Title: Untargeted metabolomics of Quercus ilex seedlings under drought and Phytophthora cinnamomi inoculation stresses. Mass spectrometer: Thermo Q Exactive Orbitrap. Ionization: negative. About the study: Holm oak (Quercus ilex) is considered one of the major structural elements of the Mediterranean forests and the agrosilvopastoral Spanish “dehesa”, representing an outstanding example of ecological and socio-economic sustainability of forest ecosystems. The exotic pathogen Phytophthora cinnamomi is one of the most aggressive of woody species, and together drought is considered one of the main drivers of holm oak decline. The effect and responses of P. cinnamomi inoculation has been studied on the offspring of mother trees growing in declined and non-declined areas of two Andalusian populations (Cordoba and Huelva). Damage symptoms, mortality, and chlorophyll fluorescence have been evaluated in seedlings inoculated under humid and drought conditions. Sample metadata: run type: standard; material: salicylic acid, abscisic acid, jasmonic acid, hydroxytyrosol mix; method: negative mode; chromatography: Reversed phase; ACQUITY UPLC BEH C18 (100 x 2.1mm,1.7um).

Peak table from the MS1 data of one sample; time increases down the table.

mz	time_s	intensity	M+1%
112.985	796	2.7e9	2
226.978	796	2.7e8	4
199.805	796	4.1e7	-
210.962	796	2.0e7	3
154.928	796	5.3e6	-
113.554	796	4.0e6	-
246.950	796	3.9e6	-
125.001	796	3.3e6	-
353.840	796	3.3e6	-
230.934	796	3.2e6	-
102.957	796	2.0e6	-
178.963	796	1.8e6	-
382.939	796	1.8e6	-
181.947	796	1.7e6	-
132.946	796	1.6e6	-
156.925	796	1.5e6	-
158.991	796	1.1e6	-
232.914	796	1.1e6	-
113.556	796	1.3e6	-
132.868	798	6.3e6	-
284.915	798	2.1e6	-
278.898	798	1.9e6	-
178.977	798	1.6e6	-
132.868	800	8.6e6	-
184.957	800	1.3e6	-
221.946	801	7.3e6	4
113.989	801	6.2e6	-
134.865	801	5.4e6	-
136.863	801	2.5e6	-
210.884	801	1.5e6	-
412.882	801	1.2e6	-
96.969	802	1.3e8	-
78.959	802	1.1e7	-
227.912	802	1.1e6	-
91.004	805	6.5e6	-
98.974	805	1.3e6	-
142.975	806	3.7e6	-
293.863	806	3.3e6	-
315.845	806	1.7e6	-
113.989	807	6.4e6	-
247.857	807	4.5e6	-
292.923	807	2.8e6	-
204.902	808	5.3e6	-
345.834	808	1.6e6	-
443.812	808	1.1e6	26
96.969	809	1.2e8	-
113.989	813	6.3e6	-
110.976	818	2.6e6	-
112.981	818	2.3e6	-
112.985	823	3.0e8	2
96.960	823	1.2e7	-
194.937	823	1.6e6	-
112.982	824	2.4e6	-
98.974	824	1.1e6	-
112.985	826	2.9e8	-
96.960	826	1.3e7	-
91.004	826	7.5e6	-
96.969	831	1.0e8	-
91.004	838	7.6e6	-
112.985	839	2.8e8	2
142.975	839	3.3e6	-
96.960	840	1.1e7	-
78.959	840	8.0e6	-
96.960	843	1.0e7	-
113.989	843	6.3e6	-
112.989	843	1.9e6	-
142.975	846	3.0e6	-
78.959	849	7.1e6	-
112.982	850	2.2e6	-
112.985	852	2.9e8	2
91.004	853	7.5e6	-
78.959	854	6.8e6	-
96.960	856	8.1e6	-
142.975	856	2.7e6	-
78.959	859	7.0e6	-
112.985	859	2.8e8	2
112.985	863	2.8e8	-
91.004	863	7.6e6	-
112.985	865	2.8e8	-
91.004	867	8.2e6	-
96.969	871	8.0e7	-
112.989	873	1.7e6	-
112.985	874	2.7e8	-
112.985	878	2.5e8	2
112.985	882	2.6e8	2
96.969	884	7.6e7	-
78.959	884	6.0e6	-
78.959	886	5.9e6	-
112.985	893	2.7e8	2
